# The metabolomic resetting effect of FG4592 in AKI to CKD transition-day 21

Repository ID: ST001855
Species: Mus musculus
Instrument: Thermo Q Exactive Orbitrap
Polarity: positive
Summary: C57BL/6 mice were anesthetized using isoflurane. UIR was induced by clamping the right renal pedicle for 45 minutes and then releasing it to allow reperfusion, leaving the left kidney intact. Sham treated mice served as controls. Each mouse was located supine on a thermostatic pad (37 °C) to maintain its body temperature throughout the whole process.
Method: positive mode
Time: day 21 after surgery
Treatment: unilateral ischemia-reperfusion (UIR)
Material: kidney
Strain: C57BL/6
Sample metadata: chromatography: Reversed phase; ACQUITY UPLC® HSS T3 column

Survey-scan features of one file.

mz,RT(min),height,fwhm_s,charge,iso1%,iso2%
250.0,6.06,6.4e5,6,-,-,-
382.1,6.06,6.1e5,9,1,19,-
151.1,6.06,4.2e5,9,-,-,-
120.1,6.06,3.6e5,62,-,-,-
184.1,6.06,3.1e5,9,-,-,-
133.1,6.06,2.9e5,19,-,-,-
170.1,6.06,2.1e5,17,-,-,-
221.1,6.08,3.6e6,6,1,9,13
202.1,6.08,1.1e6,6,-,-,-
190.1,6.08,1.1e6,6,-,-,-
188.1,6.08,3.8e5,8,-,-,-
237.2,6.08,3.7e5,14,-,-,-
150.1,6.08,1.9e5,23,-,-,-
112.0,6.08,1.8e5,11,-,-,-
98.1,6.08,1.8e5,9,-,-,-
128.1,6.11,2.3e6,9,1,17,-
205.1,6.11,2.3e6,21,-,-,-
145.0,6.11,1.2e6,58,-,-,-
102.0,6.11,1.0e6,40,-,-,-
184.1,6.11,4.9e5,6,-,-,-
192.1,6.11,3.6e5,15,-,-,-
279.1,6.11,3.6e5,8,-,-,-
172.2,6.11,2.2e5,48,-,-,-
211.1,6.11,2.1e5,34,-,-,-
155.1,6.11,2.0e5,35,-,-,-
117.1,6.11,2.0e5,14,-,-,-
184.2,6.13,9.8e5,6,-,-,-
224.1,6.13,6.1e5,8,1,15,-
156.0,6.13,5.8e5,45,-,-,-
196.1,6.13,5.4e5,6,-,-,-
202.1,6.13,3.0e5,8,-,-,-
318.2,6.13,2.4e5,6,-,-,-
243.2,6.16,2.9e6,6,-,-,-
485.4,6.16,1.7e6,6,-,-,-
114.1,6.16,4.8e5,12,-,-,-
158.1,6.16,4.6e5,38,-,-,-
90.5,6.16,4.2e5,25,-,-,-
223.1,6.16,4.0e5,6,-,-,-
308.0,6.16,2.6e5,12,-,-,-
171.1,6.18,2.0e6,6,-,-,-
200.0,6.18,1.5e6,94,-,-,-
190.0,6.18,1.2e6,11,-,-,-
136.1,6.18,7.2e5,35,-,-,-
260.1,6.18,7.0e5,17,-,-,-
167.0,6.18,3.8e5,35,-,-,-
178.1,6.18,3.8e5,9,1,20,-
158.0,6.18,3.1e5,298,-,-,-
122.5,6.18,2.8e5,39,-,-,-
252.2,6.18,2.4e5,8,-,-,-
203.1,6.18,2.2e5,6,-,-,-
209.1,6.18,2.2e5,9,-,-,-
131.5,6.18,2.1e5,15,-,-,-
125.1,6.18,1.9e5,22,-,-,-
122.1,6.18,1.7e5,26,-,-,-
324.2,6.21,3.1e6,17,-,-,-
205.1,6.21,2.2e6,6,1,13,-
172.0,6.21,9.1e5,296,1,12,-
178.1,6.21,8.1e5,6,1,10,-
128.1,6.21,8.0e5,8,-,-,-
130.1,6.21,6.4e5,35,1,16,-
111.1,6.21,5.6e5,8,-,-,-
220.1,6.21,4.2e5,15,-,-,-
376.1,6.21,4.1e5,9,-,-,-
189.1,6.21,4.0e5,5,-,-,-
165.1,6.21,2.7e5,6,-,-,-
98.1,6.21,2.4e5,55,-,-,-
107.1,6.24,5.1e5,9,-,-,-
138.1,6.24,4.0e5,28,-,-,-
110.5,6.24,2.4e5,6,-,-,-
154.0,6.24,1.9e5,15,-,-,-
186.2,6.24,1.8e5,6,-,-,-
155.0,6.26,2.3e6,8,-,-,-
232.2,6.26,2.2e6,6,1,12,-
102.1,6.26,1.8e6,12,1,6,-
170.1,6.26,1.2e6,6,-,-,-
310.0,6.26,2.6e5,11,-,-,-
303.2,6.29,2.3e6,4,-,-,-
116.1,6.29,1.2e6,37,-,-,-
128.1,6.29,9.6e5,23,-,-,-
114.1,6.29,5.4e5,56,-,-,-
138.1,6.29,4.1e5,6,-,-,-
151.1,6.29,4.1e5,6,-,-,-
169.1,6.29,2.7e5,29,-,-,-
100.1,6.29,2.5e5,49,-,-,-
117.1,6.29,2.2e5,25,-,-,-
160.1,6.29,2.2e5,34,-,-,-
150.1,6.29,2.1e5,15,-,-,-
144.1,6.31,6.0e5,18,-,-,-
208.1,6.31,5.4e5,8,-,-,-
237.1,6.31,4.9e5,12,1,11,-
255.1,6.31,4.1e5,5,1,15,-
187.1,6.31,3.6e5,47,-,-,-
176.1,6.31,2.0e5,9,-,-,-
151.1,6.31,1.8e5,9,-,-,-
324.2,6.34,2.9e6,26,-,-,-
229.2,6.34,3.4e5,5,-,-,-
160.1,6.34,2.4e5,26,-,-,-
179.1,6.34,2.1e5,6,-,-,-
171.1,6.36,2.2e6,29,-,-,-
151.1,6.36,1.0e6,6,1,15,-
